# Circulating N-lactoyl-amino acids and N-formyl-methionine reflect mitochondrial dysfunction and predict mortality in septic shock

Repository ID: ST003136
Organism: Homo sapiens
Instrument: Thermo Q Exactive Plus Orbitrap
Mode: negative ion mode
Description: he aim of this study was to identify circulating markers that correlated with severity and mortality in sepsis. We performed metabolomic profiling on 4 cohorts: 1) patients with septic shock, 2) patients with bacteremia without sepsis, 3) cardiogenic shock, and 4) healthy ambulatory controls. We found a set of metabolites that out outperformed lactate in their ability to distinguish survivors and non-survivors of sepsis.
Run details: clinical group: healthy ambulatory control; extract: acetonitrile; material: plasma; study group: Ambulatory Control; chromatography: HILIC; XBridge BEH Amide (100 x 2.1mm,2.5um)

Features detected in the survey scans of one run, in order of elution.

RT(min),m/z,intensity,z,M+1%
10.96,305.023,1.0e5,-,-
10.96,446.964,2.9e4,-,-
11.09,387.027,3.8e4,-,-
11.11,122.025,8.2e4,-,-
11.11,256.950,4.5e4,-,-
11.13,156.991,4.6e5,-,-
11.13,278.932,5.4e4,-,-
11.20,314.906,3.2e4,-,-
11.22,122.025,7.9e4,-,-
11.24,198.918,3.4e4,-,-
11.31,276.895,2.6e4,-,-
11.33,190.933,3.6e4,-,-
11.35,122.025,8.1e4,-,-
11.35,246.950,4.6e4,-,-
11.40,223.020,1.5e5,-,-
11.40,131.071,2.6e4,-,-
11.44,122.025,8.7e4,-,-
11.51,156.991,5.3e5,-,-
11.51,176.936,4.1e4,-,-
11.53,91.030,1.4e5,-,-
11.62,122.025,8.3e4,-,-
11.64,103.040,2.8e5,-,-
11.64,191.011,6.3e4,-,-
11.75,174.947,3.1e5,-,-
11.75,105.047,5.0e4,-,-
11.79,191.108,4.1e4,-,-
12.03,91.030,1.1e5,-,-
12.08,191.106,2.9e4,-,-
12.10,191.012,6.5e4,-,-
12.34,252.925,9.6e4,-,-
12.36,191.012,6.3e4,-,-
12.45,191.105,2.5e4,-,-
12.52,234.914,6.6e4,-,-
12.52,312.891,2.7e4,-,-
12.69,156.991,5.2e5,-,-
12.72,190.932,3.6e4,-,-
12.85,116.972,2.8e4,-,-
12.94,172.950,2.7e4,-,-
13.02,116.972,3.3e4,-,-
13.02,194.915,2.7e4,-,-
